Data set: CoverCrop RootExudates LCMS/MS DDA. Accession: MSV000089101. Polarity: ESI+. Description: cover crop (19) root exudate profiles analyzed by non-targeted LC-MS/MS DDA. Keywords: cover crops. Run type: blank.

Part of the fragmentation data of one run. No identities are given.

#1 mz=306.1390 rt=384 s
# LARGE
148.0400, 230.1191
# MEDIUM
133.0266, 231.1264
# SMALL
83.0832, 92.0518, 120.0423, 120.0496, 123.0813, 133.0349, 145.1012, 147.1127, 149.0248, 149.0349, 149.0450, 159.1234, 166.0460, 166.0550, 225.0825, 231.1147

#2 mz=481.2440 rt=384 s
# LARGE
251.1269, 309.1594, 323.1825, 421.2188, 423.2370, 481.2378
# MEDIUM
89.0676, 123.0424, 123.0829, 149.0269, 193.0849, 195.1043, 207.0732, 235.1708, 252.1252, 253.0981, 253.1444, 263.1594, 265.1123, 305.1845, 307.1498, 309.1721, 323.1515, 335.1818, 348.2853, 369.1981, 382.2401, 387.2183, 393.2210, 393.2413, 407.2093, 421.2714, 423.2070, 441.2396, 463.2400, 463.2984

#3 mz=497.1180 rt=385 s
# LARGE
149.0242, 193.0498, 251.0914, 265.1078
# MEDIUM
207.0655, 252.0983, 291.0896
# SMALL
123.0404, 150.0289, 189.0547, 194.0537, 194.0639, 247.0580, 251.1240, 266.1082, 266.1212, 273.0781, 287.0916, 351.1707, 423.2394, 437.2572, 439.1059

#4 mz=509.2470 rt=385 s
# LARGE
112.1114, 137.1030, 149.0212, 175.1582, 185.1163, 189.1281, 195.1004, 207.0695, 212.1745, 219.1380, 221.1233, 223.1092, 245.1225, 247.0640, 251.1277, 263.1273, 265.1064, 265.1210, 279.1208, 281.1300, 293.1210, 303.1613, 309.1754, 310.1738, 320.1790, 321.1727, 323.2088, 339.1870, 407.2423, 407.2766, 421.2158, 427.0194, 435.1935, 449.2458, 449.2733, 491.2830

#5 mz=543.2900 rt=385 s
# LARGE
97.0708, 123.0846, 181.0833, 181.0917, 195.0976, 197.1208, 207.1044, 251.1267, 253.1427, 295.1557, 297.1641, 298.1731, 311.1808, 313.1633, 352.3146, 353.2098, 371.2086, 385.2057, 411.2415, 426.2621, 429.2667, 433.2072, 451.2828, 457.1907, 467.2593, 483.2961, 513.2669
# MEDIUM
131.0694, 139.0765, 139.1143, 193.0906, 207.0755, 255.1203, 279.1234, 305.6652, 384.2476

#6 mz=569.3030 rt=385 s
# LARGE
569.2996
# MEDIUM
123.0432, 177.0924, 193.1282, 195.1026, 207.0642, 221.1568, 225.0808, 233.1189, 239.0941, 251.1328, 269.1078, 281.0935, 283.1237, 293.1860, 295.1508, 340.1915, 367.1665, 381.1899, 383.2007, 392.3339, 397.2128, 411.2944, 437.2401, 466.0504, 481.2616, 483.3161, 551.1402, 551.2828
# SMALL
121.1043, 251.1008, 253.1447, 255.1269, 342.2572, 347.2111, 441.1039

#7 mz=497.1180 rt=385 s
# LARGE
149.0231, 193.0496, 251.0919, 265.1077
# MEDIUM
207.0676, 252.0956
# SMALL
161.0594, 189.0587, 194.0517, 247.0585, 266.1121, 273.0727, 287.0899, 291.0855, 437.2528, 439.0955, 439.1135

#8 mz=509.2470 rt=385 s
# LARGE
121.1123, 123.0439, 137.0561, 141.1033, 149.0211, 168.0657, 179.1067, 181.0875, 184.1293, 209.0794, 209.0907, 233.1143, 237.1087, 254.0370, 259.1830, 265.1058, 265.1416, 281.1702, 291.1620, 305.1703, 321.1274, 337.1618, 339.1745, 351.1840, 368.9731, 369.2130, 403.2459, 407.2773, 409.2186, 449.2165, 449.2523, 450.2690, 451.2647, 463.2738, 491.2738, 492.2190

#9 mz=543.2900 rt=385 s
# LARGE
93.0424, 123.0421, 123.0497, 125.0217, 193.1341, 195.1018, 197.1115, 237.1186, 239.1254, 252.1349, 253.1426, 255.1122, 255.1290, 285.0882, 291.2302, 295.0938, 295.1528, 296.1591, 307.1797, 311.1668, 311.1874, 351.2151, 353.1965, 353.2131, 371.2114, 385.2083, 411.1850, 411.2281, 412.2363, 412.2529, 429.2321, 429.2538, 483.2807, 483.3018, 525.2543, 526.3391

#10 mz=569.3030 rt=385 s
# LARGE
569.3084
# MEDIUM
265.1241, 267.1251, 365.1602, 381.1898, 413.1227, 421.1880, 437.1956, 481.2539, 509.2723, 559.4398
# SMALL
179.1140, 184.1463, 187.0924, 229.0422, 265.1017, 265.1153, 297.1750, 309.1692, 321.1537, 325.1686, 377.2213, 382.2047, 397.2147, 397.2318, 398.2369, 427.9773, 437.2140, 496.1897, 525.2643, 532.6761, 533.2485, 551.2372, 551.3116, 552.2858, 552.3423

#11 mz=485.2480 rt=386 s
# LARGE
109.1024, 123.0475, 123.0826, 139.0689, 171.0734, 181.0790, 181.0892, 183.0710, 195.0900, 195.1021, 197.1135, 209.1118, 223.0906, 231.1099, 239.1237, 239.1347, 251.1710, 253.1434, 255.1244, 255.1558, 255.1735, 263.1266, 267.1652, 293.1696, 295.1558, 313.1543, 313.1651, 353.1935, 355.2032, 364.7843, 371.2083, 386.2292, 411.1269, 411.2317, 425.2513, 427.2736

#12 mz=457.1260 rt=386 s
# LARGE
149.0233, 193.0497, 251.0935
# MEDIUM
150.0289, 193.0573, 207.0646, 265.1083
# SMALL
100.0797, 113.0636, 114.0957, 121.0286, 123.0398, 123.0461, 137.0568, 137.0663, 138.0929, 155.0693, 161.0577, 173.1013, 189.0557, 189.1349, 210.1482, 239.1194, 252.1062, 255.0607, 266.1123, 289.1361, 325.1690, 341.1385, 369.1921, 369.2060, 411.2011, 421.2094, 427.2776, 439.2157, 439.2556

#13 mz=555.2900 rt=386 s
# LARGE
181.0897, 186.1062, 253.1374, 265.0977, 265.1183, 311.1830, 349.2347, 353.2100, 367.2439, 383.2097, 423.2501, 441.2478, 442.2625, 455.2642, 495.2995, 497.2561
# MEDIUM
112.1103, 123.0856, 181.0779, 195.1052, 207.0677, 209.0762, 211.0884, 237.1109, 277.1414, 299.1794, 325.1652, 367.1851, 367.2089, 368.2565, 375.9215, 425.2663, 451.0944, 481.2264, 497.1338, 537.3632

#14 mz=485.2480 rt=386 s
# LARGE
123.0417, 137.0634, 139.0695, 149.0250, 163.0743, 181.0841, 195.0928, 195.1053, 197.1166, 223.0950, 237.1075, 253.1394, 255.1093, 255.1297, 255.1822, 256.0751, 293.1733, 295.1456, 308.1218, 313.1619, 313.1864, 353.1977
# MEDIUM
113.0819, 155.1211, 235.1332, 237.1539, 239.1191, 289.1423, 297.0526, 325.1155, 349.1694, 353.1870, 397.2533, 413.2602, 453.2392, 467.2374

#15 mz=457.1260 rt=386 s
# LARGE
149.0239, 193.0492, 251.0928
# MEDIUM
207.0636, 252.0971, 265.1075
# SMALL
81.0347, 108.0878, 119.0879, 126.0939, 129.0580, 137.0558, 137.1385, 138.0900, 138.0988, 139.0763, 148.0709, 150.0211, 150.0314, 161.0600, 165.0569, 177.0943, 189.0562, 192.0757, 193.0622, 195.0945, 195.1050, 208.0683, 209.1216, 219.0980, 224.1350, 253.1461, 266.1090, 319.0977, 344.2450, 439.2655

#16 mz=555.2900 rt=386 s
# LARGE
99.0488, 151.1174, 153.0565, 159.0993, 163.0760, 181.0839, 207.0689, 223.0974, 237.1136, 253.1427, 267.1284, 275.1955, 277.1486, 311.1906, 325.1693, 338.2047, 339.1445, 367.2036, 367.2361, 381.1933, 383.1689, 383.1988, 393.0786, 397.7099, 423.2282, 423.2508, 424.0834, 441.2439, 455.2536, 455.2795, 467.2141, 467.2557, 481.2848, 482.2784, 495.2951, 537.2764

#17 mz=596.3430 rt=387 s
# LARGE
89.0598, 121.0639, 121.0704, 133.0856, 165.0888, 165.0999, 177.1160, 209.1178, 596.3494
# MEDIUM
87.0456, 89.0664, 90.0647, 91.0535, 122.0652, 126.1121, 133.0615, 147.0781, 147.0852, 149.0990, 177.1090, 226.1346, 255.1261, 265.1671, 295.1946, 298.1687, 298.2119, 315.1838, 339.1405, 352.2618, 365.2260, 393.2113, 408.2758, 409.2108, 479.3256, 537.3115, 579.3492

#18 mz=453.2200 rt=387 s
# LARGE
149.0234, 189.0494, 207.0677, 207.0759, 265.1091, 453.2135
# MEDIUM
123.0438, 135.0775, 150.0282, 161.0674, 171.0668, 181.0979, 185.1382, 193.0834, 193.0974, 208.0748, 223.0969, 235.1359, 275.0648, 277.1490, 279.1207, 279.1511, 312.1774, 321.1698, 321.2043, 322.1794, 347.2202, 353.1615, 365.1922, 365.2372, 390.1617, 395.1712, 395.2359, 407.2455, 435.2464, 436.2460

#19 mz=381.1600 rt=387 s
# LARGE
127.0602, 139.0811, 149.0230, 167.1192, 169.0547, 193.0849, 193.0975, 197.1113, 197.1208, 205.0991, 223.1323, 231.1161, 239.0913, 278.1424, 293.1723, 293.1852, 293.1994, 307.1563, 319.1958, 321.1739, 322.2687, 323.1691, 323.1844, 363.2190, 364.2086
# MEDIUM
123.0842, 151.1127, 179.1118, 218.1180, 233.1124, 235.1193, 249.1400, 263.1817, 307.1422, 345.1804, 345.1977

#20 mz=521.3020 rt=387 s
# LARGE
110.8589, 119.0829, 121.1038, 123.0813, 123.0911, 149.0253, 181.0816, 190.1423, 207.0646, 213.1326, 215.1025, 235.1009, 247.1048, 250.1489, 260.0901, 262.9615, 263.1798, 265.1083, 290.2624, 291.1305, 291.1962, 295.1306, 319.1570, 331.1638, 372.2839, 389.2114, 391.2081, 393.2023, 417.0947, 422.2348, 447.2376, 461.2520, 463.2671, 464.2635, 468.2556, 475.2527

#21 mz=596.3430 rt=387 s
# LARGE
89.0628, 121.0672, 123.0795, 133.0866, 165.0927, 177.1146, 209.1173
# MEDIUM
89.0553, 112.1133, 131.0721, 134.0965, 147.0794, 147.0866, 157.0905, 163.0820, 166.0668, 172.1370, 175.1011, 193.0895, 209.0890, 209.1265, 221.1362, 253.1589, 259.1258, 341.1565, 365.2032, 377.2361, 386.2321, 395.1711, 422.2278, 489.2842, 510.0571, 537.3187, 561.4084, 579.3260, 579.3463

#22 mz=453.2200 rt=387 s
# LARGE
125.0984, 149.0236, 171.0701, 189.0514, 193.0862, 207.0638, 207.0762, 207.1000, 221.0782, 225.1214, 247.0979, 265.1143, 279.0502, 365.2050, 435.2271, 437.1879
# MEDIUM
100.1103, 112.1184, 149.0356, 149.0964, 170.0521, 176.0580, 177.0918, 189.0638, 190.1322, 265.1003, 265.1456, 269.1356, 281.1343, 305.1687, 349.1837, 365.1830, 395.1852, 409.2152, 436.2418, 436.2766

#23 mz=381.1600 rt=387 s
# LARGE
149.0242, 181.0826, 193.0850, 195.1000, 219.1423, 235.1233, 239.0906, 293.2083, 307.1541, 319.2203, 321.1806, 363.1855
# MEDIUM
107.0873, 121.1046, 123.0401, 123.0845, 137.0563, 139.0749, 150.0628, 165.0880, 167.1249, 193.0956, 205.0966, 207.1070, 239.1282, 249.0849, 249.1404, 253.1381, 260.1074, 293.1762, 293.2216, 321.1610, 323.1606, 323.1817, 363.2022, 363.2190

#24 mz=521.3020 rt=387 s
# LARGE
112.1125, 112.1205, 119.0846, 135.0811, 144.0813, 144.1172, 149.0236, 151.1057, 153.0940, 164.1048, 175.1106, 179.1099, 185.1451, 206.0956, 207.0745, 208.0472, 277.1136, 295.1498, 305.1024, 307.2085, 311.1555, 321.1704, 321.9420, 331.1972, 349.1723, 350.2676, 375.1773, 379.1683, 391.2038, 407.2076, 433.2646, 444.2795, 461.2166, 461.2467, 503.2570, 504.3872

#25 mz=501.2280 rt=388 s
# LARGE
331.1103, 403.1031
# MEDIUM
134.1056, 173.1382, 181.0845, 183.0648, 219.0656, 219.1190, 232.1136, 237.1166, 250.1627, 255.1240, 255.1569, 297.0976, 305.1002, 329.1981, 329.2197, 369.2245, 387.2005, 441.2842, 458.2916
# SMALL
119.0873, 137.0538, 140.0868, 193.1196, 195.0940, 227.1461, 247.1110, 269.1438, 326.1528, 345.0693, 374.3067, 441.1723, 443.2624, 483.2388, 483.3209

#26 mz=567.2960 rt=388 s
# LARGE
140.0841, 178.0856, 181.0852, 217.1495, 221.1515, 249.1127, 249.1385, 250.1750, 251.1329, 259.1355, 265.1253, 289.1386, 309.1516, 309.1719, 320.2103, 321.1289, 337.1663, 354.0919, 369.1543, 369.2372, 371.1745, 393.2346, 395.1677, 395.2261, 399.2560, 409.2392, 435.1864, 449.2525, 450.1931, 486.2636, 499.2885, 507.2569, 508.3169, 514.3625, 549.2825, 550.3867

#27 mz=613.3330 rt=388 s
# LARGE
613.3393
# MEDIUM
267.1336, 406.2615, 425.2060, 539.2861, 596.4088
# SMALL
112.1137, 163.0882, 175.0626, 175.1062, 179.1085, 181.0920, 195.1002, 197.0877, 251.1219, 281.1885, 300.1628, 312.1945, 325.1575, 339.1503, 363.1779, 367.1778, 376.1639, 383.2072, 414.1761, 481.2859, 526.3212, 527.1114, 538.1808, 538.3160, 539.3073, 540.3071, 553.3306, 553.3597, 591.2801, 591.9449

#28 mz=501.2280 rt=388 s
# LARGE
403.0986
# MEDIUM
112.1105, 123.0416, 123.0788, 137.0607, 173.1062, 181.0797, 183.0638, 195.0985, 197.1195, 207.0632, 255.1166, 255.1322, 255.1548, 305.0997, 311.1778, 313.2053, 331.1085, 331.1227, 349.1870, 413.1331, 441.2771, 441.2976, 445.1974, 466.0711, 466.1388, 501.2257
# SMALL
145.1052, 157.0434, 239.0852, 247.0552, 249.1538, 297.1311, 305.1192, 369.2112, 427.2364

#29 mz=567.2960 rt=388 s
# LARGE
567.2979
# MEDIUM
207.0614, 229.0450, 265.1201, 285.1714, 298.1294, 321.1629, 323.1854, 325.1534, 335.1801, 351.1797, 357.2185, 368.1787, 379.1930, 379.2064, 391.2622, 394.2423, 421.1122, 423.2830, 435.2633, 437.2639, 507.2945, 508.3304, 531.3123, 549.3259
# SMALL
225.0718, 237.1110, 309.2098, 330.1621, 339.1780, 416.1967, 486.2882, 507.2695, 509.2638, 522.2194, 555.6082

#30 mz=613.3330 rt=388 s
# LARGE
112.1099, 137.0818, 149.0300, 183.1367, 195.1082, 203.0343, 235.1270, 235.1460, 254.2124, 255.1281, 292.1247, 295.1675, 349.1730, 351.1924, 351.2318, 372.2086, 423.2446, 427.2788, 432.7713, 441.2579, 455.2659, 482.2988, 487.7160, 500.3082, 525.2496, 531.2050, 536.3088, 539.2887, 553.2999, 553.3341, 553.3494, 584.2777, 595.1843, 595.2816, 595.3248, 595.3720

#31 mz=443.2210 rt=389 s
# LARGE
97.0087, 108.0838, 112.1119, 137.0569, 141.0959, 149.0263, 181.0784, 181.0914, 183.0658, 197.1197, 203.1102, 207.0692, 239.1285, 244.0326, 253.1415, 253.1767, 255.1189, 259.0951, 266.1638, 269.1617, 273.0699, 292.0782, 311.2170, 313.1112, 316.1636, 327.2256, 345.0622, 365.2469, 369.1938, 371.2009, 398.2922, 402.0987, 403.1748, 403.2083, 403.7949, 426.2720

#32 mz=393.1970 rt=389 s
# LARGE
121.0999, 123.0422, 157.1012, 181.0864, 193.0903, 198.1558, 203.1023, 221.1168, 237.1171, 250.1008, 261.1486, 277.1322, 279.1167, 291.2007, 331.2226, 334.2357, 335.1859, 335.2213, 336.1965, 347.2246, 375.2130, 376.2986
# MEDIUM
112.1156, 119.0856, 137.0597, 153.0528, 179.1125, 217.1204, 250.1567, 266.0829, 291.1656, 300.1737, 323.2678, 336.1519, 352.1986, 375.1826

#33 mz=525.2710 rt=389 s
# LARGE
112.1173, 114.0896, 124.0488, 142.0616, 181.0838, 185.1029, 194.1090, 195.1038, 221.0917, 228.1593, 251.1245, 265.1281, 267.1262, 276.7304, 279.1585, 295.1088, 295.1544, 309.1658, 325.1532, 325.1638, 339.1778, 340.2522, 353.1849, 367.2160, 367.2622, 384.3029, 393.2168, 393.2344, 407.2376, 411.2383, 425.2554, 425.2703, 453.3698, 455.7777, 465.2875, 467.8616

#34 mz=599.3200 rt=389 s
# LARGE
97.0617, 135.1147, 149.0220, 153.0888, 153.0985, 181.0850, 186.0971, 190.0953, 193.1270, 195.0332, 197.1350, 199.1104, 223.0997, 237.0952, 279.1569, 285.1667, 295.1879, 340.0791, 353.2010, 355.1747, 386.9573, 397.2528, 400.0236, 411.2310, 411.2405, 425.2513, 470.0070, 486.2766, 495.2315, 526.2535, 539.3136, 539.3374, 541.2633, 541.3365, 545.3427, 581.2087

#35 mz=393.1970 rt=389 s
# LARGE
121.0634, 163.0694, 235.1281, 291.1985, 331.2201, 333.1657, 335.1467, 335.1682, 335.1884, 336.1846, 375.1945
# MEDIUM
112.1155, 139.0149, 179.0432, 181.0859, 193.0954, 207.0832, 221.1086, 221.1256, 239.0890, 249.1462, 255.1267, 277.1499, 277.1956, 291.1428, 292.1878, 293.1639, 305.1368, 305.1711, 309.1470, 312.2421, 315.1998, 331.2035, 333.0933, 353.1486, 375.2627

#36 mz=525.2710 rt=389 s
# LARGE
112.1162, 114.0895, 137.0585, 149.0257, 184.1399, 193.0905, 195.0971, 197.0882, 199.1081, 207.0636, 210.1860, 237.0968, 253.1411, 265.1161, 271.1502, 277.1435, 295.1464, 295.1633, 297.0887, 312.2466, 325.1656, 325.1771, 335.1878, 339.1885, 377.2284, 393.1997, 393.2254, 394.2135, 404.7145, 407.2476, 417.1651, 446.2772, 465.2926, 467.2579, 481.2618, 507.3103

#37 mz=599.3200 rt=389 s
# LARGE
123.0380, 123.0472, 181.0890, 221.0420, 222.1532, 223.0878, 237.1067, 239.1248, 243.1381, 255.1264, 267.1340, 281.1429, 283.1479, 311.1805, 317.2433, 325.2088, 331.1864, 341.9977, 367.1498, 367.2116, 371.2093, 408.2097, 411.2422, 421.1737, 423.2321, 427.0150, 450.3433, 454.2776, 467.2575, 486.2612, 539.3527, 540.2934, 540.3264, 541.3189, 542.9456, 559.7516

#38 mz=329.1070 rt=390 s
# LARGE
81.0722, 93.0653, 95.0896, 105.0340, 107.0896, 120.9991, 131.0805, 137.0964, 145.1206, 148.1075, 156.0629, 157.9682, 165.0173, 169.0989, 181.0883, 184.1328, 189.0360, 199.1108, 201.0519, 201.0724, 203.1670, 205.0845, 205.9877, 207.0678, 217.0512, 223.1435, 235.0382, 241.1257, 267.2110, 289.1406, 289.1559, 289.1919, 301.1417, 312.1396, 312.1602, 321.1371

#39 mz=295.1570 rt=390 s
# LARGE
123.0842, 177.1293, 214.1542, 214.1704, 237.1348, 237.1480, 241.0348
# MEDIUM
79.0496, 79.0591, 81.0432, 81.0668, 83.0920, 85.0718, 107.0845, 107.0941, 117.0715, 119.0846, 128.0343, 131.0896, 135.0870, 137.1014, 155.0869, 157.0986, 158.1109, 159.1192, 165.0572, 165.0979, 185.1338, 197.0668, 201.0544, 213.1690, 215.1493, 220.1285, 237.1741, 250.1050, 295.1544

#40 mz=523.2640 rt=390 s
# LARGE
112.1178, 149.0271, 163.1230, 183.0657, 207.1450, 225.1319, 236.0513, 237.1072, 261.9613, 277.1363, 281.1453, 293.1400, 310.2141, 335.1674, 335.1960, 344.2667, 353.1993, 365.2094, 377.1951, 380.6640, 384.2466, 392.2023, 393.1935, 409.2275, 417.2548, 435.8008, 449.2153, 463.2655, 463.2861, 465.2463, 465.2632, 479.3340, 503.2474, 505.2648, 505.2915, 505.3334
